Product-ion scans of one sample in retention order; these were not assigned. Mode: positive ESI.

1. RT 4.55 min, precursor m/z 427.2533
427.2519|100
410.4174|1
410.3929|2
410.3748|1
409.3821|3
409.3583|1
383.1813|1
329.1392|2
265.0753|2
263.0485|1
261.0782|2
247.0613|7
194.9905|2
179.0000|13
165.0900|2
164.9835|7
121.0988|1
59.0623|1

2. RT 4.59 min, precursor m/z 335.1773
335.1753|100
300.1890|4
283.1423|3
279.1074|8
271.2074|33
256.9607|11
251.1640|3
243.1745|15
223.0465|7
213.1674|12
205.0870|5
193.0351|9
171.1162|4
149.0222|9
133.1067|4
131.0871|4
57.0746|5

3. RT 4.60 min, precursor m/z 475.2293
475.2310|66
419.1646|100
418.1624|33
417.1611|11
147.0174|5

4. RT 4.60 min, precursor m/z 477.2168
477.2208|9
417.1612|100
361.0967|34
335.1780|51
305.0354|12
279.1143|24
271.2049|15
223.0521|13
215.1433|9

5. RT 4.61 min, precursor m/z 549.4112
549.4109|100
532.3892|3
531.4640|2
517.4113|3
489.2567|22
441.3324|4
427.2949|3
317.1068|7
237.1304|2
217.1629|2
204.9844|2
199.1460|3
175.1505|2
145.0969|3
137.0980|2
133.0988|3
119.0815|2
89.0579|3

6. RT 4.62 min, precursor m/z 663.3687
663.3696|100
622.3105|28
621.3336|8
621.3105|9
621.2840|12
607.3995|6
603.4250|13
561.4501|5
556.1108|6
556.0880|7
540.0698|5
509.1890|15
490.0639|9
490.0411|6
478.0365|8
453.1027|5
401.9850|19
400.9738|5

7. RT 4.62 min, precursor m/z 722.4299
722.4292|100
621.3132|37
565.2478|2
509.1872|2
102.1282|24

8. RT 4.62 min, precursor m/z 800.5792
800.5811|80
782.5710|100
184.0737|18

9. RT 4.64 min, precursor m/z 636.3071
621.3372|18
621.3223|6
621.2923|35
619.2904|100
231.1356|14
219.1705|21
59.0656|5

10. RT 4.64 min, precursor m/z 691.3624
691.3633|100
413.2675|28
301.1418|10
71.0623|14

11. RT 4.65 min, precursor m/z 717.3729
717.3809|100
699.2952|2
659.3109|1
659.2674|1
610.2450|2
356.0663|2
184.0718|10
97.0765|23

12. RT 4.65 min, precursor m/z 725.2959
725.2891|56
684.2297|12
643.2933|100

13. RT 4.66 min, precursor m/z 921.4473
921.4487|69
643.2926|100
301.1395|18

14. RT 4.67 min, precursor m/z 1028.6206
1028.6110|18
638.3356|40
621.3096|100
565.2458|7
509.1846|4

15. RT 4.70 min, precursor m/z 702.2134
702.2148|98
685.1921|5
667.1780|25
519.1378|7
445.1214|73
429.0901|78
371.1024|100
355.0712|97
341.0189|45
315.0927|6
297.0833|19
281.0523|30
266.9998|18
223.0638|27
207.0322|7

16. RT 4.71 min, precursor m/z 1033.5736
1033.5731|100
643.2943|73
413.2660|40

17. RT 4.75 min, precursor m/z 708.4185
708.4122|100
706.1558|4
88.1131|46

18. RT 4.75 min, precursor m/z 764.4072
704.3105|11
663.3211|20
621.3094|100
579.5338|9
565.2455|10
509.1831|11
144.1569|6
144.1129|7
143.1540|21

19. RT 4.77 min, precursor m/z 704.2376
669.1746|59
644.2958|20
447.1195|93
446.1222|31
445.1206|40
431.0875|88
430.0900|29
429.0886|37
373.1004|100
372.1023|48
371.1014|76
357.0698|88
356.0709|45
355.0699|74
343.0164|37
341.0191|29
281.0515|25
223.0642|29

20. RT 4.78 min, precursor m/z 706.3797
706.3826|100
671.1751|33
449.1171|34
448.1175|22
447.1172|34
433.0856|26
432.0897|19
431.0879|34
375.1002|26
374.1005|22
373.1008|51
372.1028|18
371.1039|17
359.0671|24
358.0698|20
357.0682|48
356.0742|16
343.0160|20

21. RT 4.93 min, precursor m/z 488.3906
488.3917|100
470.3594|7
453.3843|7
453.3592|4
432.2747|6
421.3728|4
376.2089|9
327.2517|99

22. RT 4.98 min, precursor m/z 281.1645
281.1667|34
207.0918|24
206.0894|11
205.0886|4
151.0283|100
150.0269|83
149.0229|54

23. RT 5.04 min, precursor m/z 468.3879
451.4543|22
451.4148|100
451.3638|34
451.3052|8
450.4211|11
433.4136|39
433.3927|26
433.3724|26
427.3249|19
418.3867|5
405.4001|15
312.2983|4
283.1758|41
198.0818|4
109.0989|4
97.0995|5
89.0608|5
88.1145|14

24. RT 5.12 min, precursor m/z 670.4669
653.5274|20
653.4985|19
653.4565|100
635.5276|8
635.4974|5
573.5408|6
519.4031|4
519.3630|38
501.3603|14
501.3436|4
385.2905|32
239.2381|8
119.0834|15
59.0616|7

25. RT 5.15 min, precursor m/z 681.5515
681.5521|100
679.3679|1
664.4510|1
622.4792|22
621.3170|8
621.2858|1
565.2427|2
509.1894|2
498.4852|11
492.4725|2

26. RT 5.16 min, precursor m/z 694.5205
694.5194|100
664.9790|7
654.4154|1
579.5321|34
492.4728|4
474.4640|4
407.2481|2

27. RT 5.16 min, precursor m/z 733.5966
733.5911|24
675.5450|100
184.0727|22

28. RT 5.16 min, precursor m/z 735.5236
735.5272|51
705.5103|7
697.5284|10
677.5511|100
676.5482|13
638.4360|4
184.0719|16

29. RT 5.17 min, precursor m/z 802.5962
802.5945|72
784.5840|100
184.0728|18

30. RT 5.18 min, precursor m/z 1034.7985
1034.7946|71
697.5242|100
644.3019|4
638.4474|14
514.4648|5

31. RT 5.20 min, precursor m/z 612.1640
612.1636|74
595.1370|31
373.0805|8
371.1017|6
355.0700|77
299.0616|11
297.0829|63
281.0508|100
266.9992|5
223.0634|25
207.0311|12

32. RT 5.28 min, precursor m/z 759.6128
701.5605|100
184.0728|23

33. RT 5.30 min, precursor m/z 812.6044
812.6003|100
794.5867|31
754.5374|25
623.5093|5
184.0729|12

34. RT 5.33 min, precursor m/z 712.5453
710.2200|7
701.5596|100
664.4698|37
653.4474|10
540.4912|5
540.4637|14
184.0737|31
59.0625|27

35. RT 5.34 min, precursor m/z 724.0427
724.0446|18
665.4713|24
664.4682|100
541.4824|14
540.4764|82

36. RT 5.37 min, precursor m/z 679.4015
621.3459|42
186.0782|5
185.0763|24
184.0728|100
59.0627|54

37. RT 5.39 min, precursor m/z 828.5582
828.5655|100
810.5988|41
184.0730|14

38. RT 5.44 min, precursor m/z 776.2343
776.2341|100
741.1981|34
519.1401|12
503.1091|31
445.1213|46
429.0900|42
415.0378|6
389.1122|6
371.1024|77
355.0709|62
341.0189|25
297.0830|13
281.0517|31
266.9992|10
223.0634|12
207.0320|3

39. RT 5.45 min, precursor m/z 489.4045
489.4056|100
487.8593|2
471.3732|2
431.3567|1
364.3463|2
317.1193|3
59.0628|12

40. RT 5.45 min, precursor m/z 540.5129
523.4879|28
523.4329|56
523.4158|17
523.3942|57
505.4516|50
491.4221|39
261.1177|4
211.0913|7
191.1055|21
167.1234|10
59.0617|100

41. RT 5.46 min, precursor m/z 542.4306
542.4318|100
525.3477|8
507.4658|12
507.4134|2
507.3438|22
461.4424|2
429.3651|2
253.0435|1
235.0280|5
225.0108|7
222.9903|4
193.1183|1
165.0940|2
114.0661|20
88.1093|2
86.0684|1
83.0856|1
59.0634|2

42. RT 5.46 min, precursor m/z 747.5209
747.5231|48
689.5571|100
469.3650|39
301.1407|55
184.0735|21

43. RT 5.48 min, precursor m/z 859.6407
801.5800|5
469.3633|15
413.2644|100

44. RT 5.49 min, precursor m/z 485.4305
485.4366|100
468.4431|6
468.3906|4
467.4456|3
450.4547|4
450.4128|4
436.3808|1
414.4285|2
256.2600|2
169.0542|2
59.0639|24

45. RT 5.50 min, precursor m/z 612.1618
612.1663|100
595.1393|32
577.1033|5
505.0994|6
489.0615|2
489.0449|4
373.0774|8
371.1015|17
355.0688|53
299.0703|5
297.0804|31
281.0509|54
266.9992|6
223.0634|21
207.0319|7

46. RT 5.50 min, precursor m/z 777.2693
742.1960|79
520.1436|17
504.1074|52
503.1075|23
446.1219|64
445.1194|47
430.0909|54
429.0891|35
372.1024|100
371.1013|82
356.0706|76
355.0706|83
342.0182|25
341.0175|34
297.0824|16
282.0521|26
281.0501|42
223.0634|17

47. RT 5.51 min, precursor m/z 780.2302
780.2285|100
745.1906|12
449.1177|4
447.1176|7
433.0804|3
431.0906|6
375.0959|4
374.0983|5
373.1003|11
372.1012|5
371.1007|5
359.0651|3
358.0679|4
357.0719|10
356.0721|4
355.0721|4
283.0464|4
184.0726|44

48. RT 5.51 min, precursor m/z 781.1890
781.1995|100
746.2084|2
746.1797|2
450.1122|1
448.1207|1
431.0880|1
375.0989|1
374.0934|2
373.0986|2
372.0992|2
359.0674|2
358.0654|3
357.0647|2
356.0707|1
283.0500|1
282.0453|2
185.0798|1
184.0726|16

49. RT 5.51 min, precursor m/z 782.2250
747.1871|23
724.5715|11
712.5667|13
711.5416|13
652.4666|12
451.1289|9
449.1241|11
447.1084|10
433.0946|12
375.1026|19
374.0927|13
373.1016|11
361.0607|14
359.0560|9
358.0797|10
357.0688|9
185.0786|12
184.0731|100

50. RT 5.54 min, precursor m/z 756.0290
756.0185|100
754.5107|6
741.4392|8
712.5593|4
711.5669|17
711.5457|9
711.5164|12
695.5514|6
468.3068|5
219.1882|3
219.1624|6
185.0779|15
184.0731|73
166.0617|3
125.0009|6

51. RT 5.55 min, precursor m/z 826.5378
826.5433|100
808.5848|33
767.4615|9
643.4660|11
184.0719|7

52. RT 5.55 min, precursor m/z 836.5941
836.6054|71
818.6090|20
778.5306|100
776.5046|5
429.3752|8
355.0689|5
184.0719|15
165.0884|5

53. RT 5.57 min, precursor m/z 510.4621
510.4629|100
493.4603|9
493.4452|6
493.4138|6
493.1960|7
492.4731|7
475.4540|13
469.3542|2
469.3221|4
461.4051|5
184.0726|3
131.0789|4
88.1149|4
59.0630|22

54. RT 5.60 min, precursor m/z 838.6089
838.6104|43
820.6193|6
780.5510|100
184.0719|11

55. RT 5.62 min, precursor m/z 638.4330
638.4350|89
621.3110|100
565.2474|15
509.1839|18
453.1276|4
88.1127|16

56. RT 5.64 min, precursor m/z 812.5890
812.5958|67
794.6097|10
754.5371|100
184.0727|14

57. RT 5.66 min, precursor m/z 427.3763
427.3788|100
410.4096|5
410.3955|5
409.3957|3
399.3691|5
315.2567|11
297.2453|14
297.2296|2
203.1256|5
185.1153|51
165.0941|8
149.1012|4
139.1100|8
121.0990|6
71.0904|4
69.0754|4

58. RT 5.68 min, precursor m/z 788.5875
788.5949|39
730.5404|100
184.0730|12

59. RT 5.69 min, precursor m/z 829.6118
812.5646|4
811.6038|100
770.5027|5
770.4736|16
769.4810|7
742.5335|5
646.4789|7
219.1740|7
184.0716|54

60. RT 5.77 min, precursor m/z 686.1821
686.1826|100
669.1705|4
668.5557|3
668.4622|3
445.1193|4
429.0912|9
391.2847|21
373.0849|3
371.1001|47
357.0549|3
355.0676|53
341.0204|6
297.0875|4
281.0501|10
279.1584|8
266.9974|7
223.0616|5
149.0225|10

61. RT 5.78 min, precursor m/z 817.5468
817.5482|100
759.5653|43
758.5631|8
744.4603|5
730.5385|5
688.4033|4
632.3304|2
219.1740|17
184.0735|7
179.1062|3

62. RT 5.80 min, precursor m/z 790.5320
782.5391|5
779.5396|4
778.5795|4
778.5396|34
760.5508|5
756.5521|9
743.4674|4
732.5457|30
731.5173|5
731.4771|9
731.4459|6
725.5724|5
705.5785|5
703.5768|100
649.5115|9
607.4646|12
184.0727|46

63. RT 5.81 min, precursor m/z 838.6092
838.6096|23
780.5535|100
184.0726|10

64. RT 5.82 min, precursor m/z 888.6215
888.6225|25
830.5691|100
628.5392|12
184.0732|8

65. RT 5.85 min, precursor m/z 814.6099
814.6071|29
756.5541|100
184.0731|11

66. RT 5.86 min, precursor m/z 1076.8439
1076.8370|86
725.5574|100
666.4858|16
542.4911|4

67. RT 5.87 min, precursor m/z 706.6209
688.5817|5
187.0804|5
186.0778|37
185.0765|45
184.0733|100

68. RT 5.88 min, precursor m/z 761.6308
761.6238|23
703.5752|100
184.0734|22

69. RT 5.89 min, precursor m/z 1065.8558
1065.8466|50
725.5558|51
703.5793|100
666.5106|5
666.4887|15
542.4902|7
184.0728|12

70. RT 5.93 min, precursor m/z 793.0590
793.0474|90
783.5724|79
782.5637|61
781.5571|59
780.5460|63
779.5391|39
778.5408|25
757.5585|36
756.5538|35
745.4826|8
743.4655|12
720.4591|9
619.4640|8
405.3983|14
371.3540|18
370.3555|37
369.3571|19
184.0741|100

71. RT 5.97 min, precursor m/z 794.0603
789.0350|5
788.5590|11
788.5275|7
783.5743|66
782.5651|100
778.5438|7
776.0579|5
746.4818|9
745.4589|5
735.4464|12
726.5643|5
622.4894|9
621.4902|8
599.5166|7
503.3264|11
502.3302|27
370.3559|5
184.0743|29

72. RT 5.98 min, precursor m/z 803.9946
779.5416|11
778.5312|12
745.5573|100
745.4752|64
744.5486|7
744.4925|5
744.4616|11
743.4515|6
621.4852|65
620.4738|23
619.4734|10
599.5052|13
502.3337|6
184.0734|18
146.9801|7

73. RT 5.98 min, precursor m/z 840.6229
840.6226|19
782.5701|100
184.0734|10

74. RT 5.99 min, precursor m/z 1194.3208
1194.3203|100
829.5529|2
828.5533|12
806.5893|1
805.5536|3
804.5477|31
802.5415|12
778.5411|11
751.5710|2
745.4732|2
743.4544|2
621.4847|2

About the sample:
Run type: pooled QC
Method: positive mode
Dataset: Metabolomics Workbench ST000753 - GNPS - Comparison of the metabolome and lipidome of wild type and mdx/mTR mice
